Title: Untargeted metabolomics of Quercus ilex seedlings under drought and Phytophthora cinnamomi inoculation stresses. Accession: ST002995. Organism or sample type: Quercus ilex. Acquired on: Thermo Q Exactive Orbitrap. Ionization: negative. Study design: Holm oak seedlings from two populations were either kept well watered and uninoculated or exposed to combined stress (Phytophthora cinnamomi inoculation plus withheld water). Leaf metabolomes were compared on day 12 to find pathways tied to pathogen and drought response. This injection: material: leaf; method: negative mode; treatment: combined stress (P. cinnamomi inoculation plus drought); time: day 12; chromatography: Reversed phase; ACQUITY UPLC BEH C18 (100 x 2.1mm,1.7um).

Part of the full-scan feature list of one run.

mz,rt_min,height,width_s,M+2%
594.813,13.00,6.4e5,56,-
424.911,13.00,3.5e5,142,-
644.851,13.01,1.3e6,13,-
712.838,13.01,8.5e5,65,-
672.798,13.01,5.8e5,10,-
808.773,13.01,4.4e5,38,-
262.912,13.01,4.2e5,97,-
530.866,13.01,3.7e5,11,-
78.959,13.03,3.5e6,33,-
452.872,13.03,2.7e6,89,-
332.922,13.03,4.4e5,83,-
384.884,13.04,3.8e6,74,-
260.916,13.04,1.1e6,81,-
390.850,13.04,9.8e5,26,-
288.936,13.04,6.5e5,12,-
740.786,13.04,4.7e5,60,-
130.966,13.04,4.2e5,16,-
246.936,13.04,4.1e5,16,-
332.174,13.04,4.1e5,24,-
734.768,13.04,3.6e5,10,-
508.876,13.06,2.4e6,12,-
576.863,13.06,1.8e6,12,-
514.842,13.06,1.3e6,12,-
129.976,13.06,1.1e6,85,-
192.929,13.06,8.8e5,341,-
362.902,13.06,8.4e5,35,-
146.997,13.06,8.0e5,18,-
462.879,13.06,5.7e5,10,-
706.821,13.06,5.0e5,7,-
656.783,13.06,3.8e5,9,-
160.976,13.07,3.2e6,112,-
440.889,13.07,3.1e6,11,-
446.855,13.07,1.6e6,13,-
394.891,13.07,8.1e5,17,-
502.859,13.07,6.4e5,11,-
604.811,13.07,4.6e5,11,-
666.781,13.07,4.3e5,7,-
456.862,13.07,3.9e5,11,-
372.901,13.08,3.4e6,11,-
132.868,13.08,9.8e5,11,-
570.846,13.08,8.3e5,8,-
582.830,13.08,7.7e5,13,-
146.923,13.08,6.7e5,85,-
638.834,13.08,6.5e5,8,-
134.865,13.08,5.1e5,13,-
470.872,13.08,5.0e5,16,-
524.849,13.08,3.7e5,11,-
402.885,13.10,2.2e6,11,55
178.949,13.10,1.0e6,18,-
406.880,13.10,6.7e5,19,-
520.808,13.10,5.4e5,13,-
588.796,13.10,4.7e5,11,-
332.869,13.10,3.7e5,12,-
378.867,13.11,1.5e6,14,-
368.868,13.11,8.8e5,19,-
326.904,13.11,6.3e5,13,-
508.825,13.11,4.7e5,11,-
434.872,13.11,4.6e5,8,-
398.865,13.11,4.0e5,6,-
576.813,13.11,4.0e5,11,-
400.859,13.11,3.8e5,13,-
468.849,13.11,3.6e5,12,-
334.897,13.12,1.5e6,11,-
328.880,13.12,1.4e6,11,-
190.928,13.12,1.2e6,12,-
268.907,13.12,1.1e6,11,-
396.867,13.12,9.2e5,16,-
173.926,13.12,9.1e5,12,-
336.895,13.12,7.9e5,10,67
188.894,13.14,1.1e6,10,-
179.014,13.14,1.1e6,8,-
144.904,13.14,1.0e6,8,-
146.901,13.14,9.0e5,7,-
452.820,13.14,5.8e5,12,-
258.916,13.14,4.4e5,12,-
198.922,13.15,3.4e6,11,-
200.919,13.15,2.1e6,11,65
266.910,13.15,1.9e6,11,-
190.891,13.15,1.1e6,9,-
180.862,13.15,9.0e5,11,-
146.938,13.15,7.0e5,11,-
256.881,13.15,6.5e5,10,-
129.936,13.15,6.3e5,12,-
138.869,13.15,4.4e5,9,-
466.852,13.15,4.0e5,9,-
210.884,13.15,3.8e5,10,-
154.933,13.16,2.7e6,10,-
136.872,13.16,1.3e6,10,-
134.875,13.16,1.3e6,10,-
110.943,13.16,1.1e6,11,-
340.863,13.16,1.0e6,9,-
272.876,13.16,8.8e5,10,-
178.865,13.16,7.9e5,10,-
330.878,13.16,7.6e5,9,-
527.446,13.16,7.6e5,4,-
270.906,13.16,7.2e5,10,-
112.940,13.16,5.6e5,11,-
258.878,13.16,5.5e5,10,-
128.959,13.16,4.8e5,13,-
342.860,13.16,4.8e5,10,-
270.971,13.16,4.4e5,4,-
164.998,13.16,4.1e5,8,-
182.859,13.16,3.9e5,9,-
140.868,13.16,3.7e5,8,-
276.871,13.16,3.6e5,8,-
344.859,13.16,3.6e5,8,-
156.930,13.18,1.5e6,10,73
250.894,13.18,1.2e6,9,-
264.934,13.18,1.2e6,11,-
402.834,13.18,5.8e5,9,-
322.863,13.18,5.7e5,18,-
114.938,13.18,4.4e5,9,-
320.878,13.18,4.2e5,7,-
260.981,13.18,3.9e5,6,-
470.821,13.18,3.8e5,9,-
180.931,13.18,3.7e5,11,-
115.920,13.19,3.2e6,17,-
204.888,13.19,1.7e6,9,-
206.885,13.19,1.0e6,8,-
300.881,13.19,9.9e5,13,-
252.891,13.19,7.0e5,6,-
318.881,13.19,6.8e5,8,-
384.833,13.19,6.2e5,11,-
302.865,13.19,6.0e5,18,-
160.899,13.19,4.9e5,8,-
420.839,13.19,4.1e5,10,-
154.974,13.20,3.0e6,6,-
278.899,13.20,2.9e6,8,-
208.917,13.20,2.7e6,15,-
311.168,13.20,1.6e6,6,-
310.880,13.20,1.5e6,13,-
346.886,13.20,1.2e6,14,-
266.919,13.20,1.2e6,6,-
240.943,13.20,1.2e6,15,-
115.996,13.20,9.4e5,5,-
180.922,13.20,8.7e5,15,-
208.884,13.20,7.1e5,8,-
265.148,13.20,5.5e5,6,-
274.873,13.20,4.8e5,10,-
248.947,13.20,4.7e5,6,-
362.851,13.20,4.6e5,7,-
334.847,13.20,4.3e5,8,-
254.890,13.20,4.2e5,8,-
215.921,13.20,4.1e5,3,-
304.862,13.20,4.0e5,6,-
322.877,13.20,3.6e5,6,-
294.915,13.22,2.3e6,17,-
297.153,13.22,9.0e5,5,-
241.914,13.22,5.9e5,5,-
112.404,13.22,5.2e5,5,-
103.977,13.22,4.9e5,8,-
328.863,13.22,4.6e5,3,-
246.852,13.23,3.5e6,4,-
324.868,13.23,1.1e6,3,-
113.558,13.23,9.0e5,11,-
194.859,13.23,8.2e5,4,-
326.865,13.23,7.3e5,2,-
241.072,13.23,5.9e5,3,-
168.989,13.23,5.3e5,8,-
111.998,13.23,4.1e5,7,-
306.868,13.23,3.9e5,6,-
318.852,13.23,3.9e5,9,-
248.849,13.24,4.1e6,4,-
250.847,13.24,2.5e6,3,-
197.852,13.24,2.0e6,3,-
191.946,13.24,1.5e6,5,-
396.955,13.24,1.5e6,5,-
309.901,13.24,1.4e6,5,-
216.898,13.24,1.4e6,5,-
240.933,13.24,1.3e6,5,-
166.924,13.24,1.2e6,5,-
178.963,13.24,1.2e6,5,-
195.855,13.24,1.1e6,4,-
232.915,13.24,8.3e5,5,-
213.911,13.24,7.9e5,6,-
243.918,13.24,6.9e5,5,-
238.880,13.24,6.5e5,5,-
114.934,13.24,6.3e5,4,-
259.933,13.24,6.0e5,4,-
196.857,13.24,6.0e5,7,-
308.921,13.24,4.9e5,5,-
266.882,13.24,4.5e5,10,-
252.903,13.24,3.6e5,6,-
135.894,13.26,3.0e6,4,-
246.950,13.26,2.8e6,4,-
244.940,13.26,2.4e6,3,-
195.953,13.26,2.3e6,4,-
231.884,13.26,2.2e6,3,-
176.826,13.26,2.1e6,4,-
181.947,13.26,2.0e6,4,-
156.925,13.26,1.9e6,5,-
146.966,13.26,1.7e6,6,-
102.957,13.26,1.5e6,5,-
111.975,13.26,1.2e6,4,-
132.900,13.26,1.2e6,3,-
112.420,13.26,1.2e6,5,-
113.555,13.26,1.1e6,6,-
292.905,13.26,1.1e6,4,-
119.946,13.26,1.0e6,2,-
218.895,13.26,7.9e5,5,-
